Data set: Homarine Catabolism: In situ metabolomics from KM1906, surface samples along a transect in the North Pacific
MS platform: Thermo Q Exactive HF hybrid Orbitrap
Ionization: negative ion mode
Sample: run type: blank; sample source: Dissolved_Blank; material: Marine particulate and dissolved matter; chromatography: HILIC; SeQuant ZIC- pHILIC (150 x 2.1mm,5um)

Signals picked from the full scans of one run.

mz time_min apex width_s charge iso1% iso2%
257.866 17.91 1.9e5 12 - - -
268.857 17.91 1.9e5 14 - - -
96.008 17.91 1.0e5 7 - - -
316.832 17.91 8.6e4 7 - - -
273.884 17.91 5.7e4 15 - - -
61.037 17.92 8.3e4 6 - - -
276.839 17.92 8.2e4 10 - - -
279.847 17.94 2.1e5 10 - - -
456.822 17.94 1.0e5 21 - - -
588.701 17.94 1.0e5 17 - - -
67.029 17.94 9.9e4 20 - - -
276.848 17.94 9.6e4 11 - - -
249.877 17.94 7.9e4 8 - - -
212.241 17.94 7.9e4 4 - - -
173.083 17.94 7.6e4 21 - - -
460.836 17.94 5.6e4 9 - - -
400.826 17.95 1.7e5 18 - - -
410.788 17.95 8.8e4 10 - - -
133.040 17.95 8.5e4 23 - - -
434.840 17.95 7.1e4 22 - - -
192.911 17.95 6.2e4 7 - - -
129.055 17.95 5.2e4 6 - - -
137.940 17.97 1.9e5 19 - - -
174.947 17.97 7.1e4 7 - - -
133.051 18.01 2.0e5 8 - - -
164.082 18.01 6.8e4 16 - - -
103.998 18.01 5.2e4 9 - - -
388.821 18.03 1.4e5 16 - - -
252.999 18.03 8.8e4 8 - - -
198.079 18.03 8.7e4 18 - - -
116.024 18.03 7.9e4 11 - - -
256.237 18.03 6.2e4 8 - - -
61.027 18.04 6.2e4 5 - - -
414.877 18.06 7.8e4 9 - - -
165.019 18.06 6.9e4 41 - - -
244.977 18.06 5.6e4 7 - - -
61.001 18.11 3.2e5 35 - - -
140.965 18.11 5.0e4 6 - - -
250.948 18.12 5.8e4 5 - - -
211.912 18.14 2.7e5 10 - - -
183.067 18.15 7.4e4 6 - - -
184.938 18.15 5.1e4 12 - - -
204.989 18.17 1.7e5 11 - - -
74.993 18.17 7.8e4 25 - - -
77.968 18.17 5.2e4 9 - - -
110.024 18.17 4.3e4 7 - - -
66.009 18.19 3.3e5 5 - - -
105.045 18.19 2.7e5 10 - - -
118.040 18.19 2.5e5 8 - - -
107.024 18.19 2.4e5 8 - - -
93.008 18.19 2.4e5 4 - - -
108.019 18.19 1.6e5 7 - - -
138.066 18.19 1.6e5 12 - - -
212.132 18.19 1.2e5 24 - - -
69.008 18.19 1.1e5 13 - - -
160.051 18.19 1.1e5 78 - - -
172.062 18.19 1.1e5 10 - - -
187.062 18.19 1.0e5 16 - - -
94.004 18.19 1.0e5 5 - - -
152.046 18.19 9.2e4 42 - - -
96.056 18.19 7.7e4 9 - - -
116.024 18.19 7.1e4 14 - - -
96.008 18.19 7.1e4 17 - - -
233.924 18.19 7.1e4 9 - - -
134.072 18.19 6.6e4 40 - - -
129.030 18.19 6.4e4 13 - - -
112.040 18.19 6.2e4 12 - - -
191.057 18.19 4.9e4 7 - - -
82.029 18.20 3.4e5 4 - - -
111.055 18.20 1.7e5 5 - - -
320.896 18.20 1.0e5 75 - - -
202.073 18.20 8.6e4 7 - - -
161.046 18.20 8.0e4 12 - - -
120.019 18.20 6.4e4 7 - - -
139.050 18.20 5.4e4 12 - - -
100.039 18.20 5.4e4 10 - - -
179.057 18.20 5.1e4 7 - - -
458.841 18.20 4.9e4 12 - - -
102.055 18.22 5.7e4 6 - - -
172.007 18.22 4.6e4 11 - - -
124.047 18.22 4.5e4 7 - - -
380.863 18.23 8.1e4 10 - - -
328.926 18.23 7.6e4 42 - - -
436.858 18.23 5.3e4 10 - - -
94.029 18.25 8.5e4 16 - - -
300.904 18.25 8.3e4 15 - - -
84.019 18.25 7.5e4 35 - - -
237.124 18.25 6.1e4 9 - - -
158.016 18.25 4.5e4 9 - - -
123.955 18.25 4.1e4 13 - - -
101.060 18.26 2.3e5 25 - - -
146.097 18.26 5.8e4 13 - - -
103.998 18.26 5.5e4 8 - - -
283.630 18.29 6.3e4 8 - - -
131.036 18.31 2.4e5 7 - - -
123.019 18.31 5.3e4 6 - - -
95.975 18.31 4.7e4 10 - - -
220.936 18.33 8.0e4 25 - - -
216.089 18.36 7.1e4 14 - - -
206.950 18.36 4.9e4 6 - - -
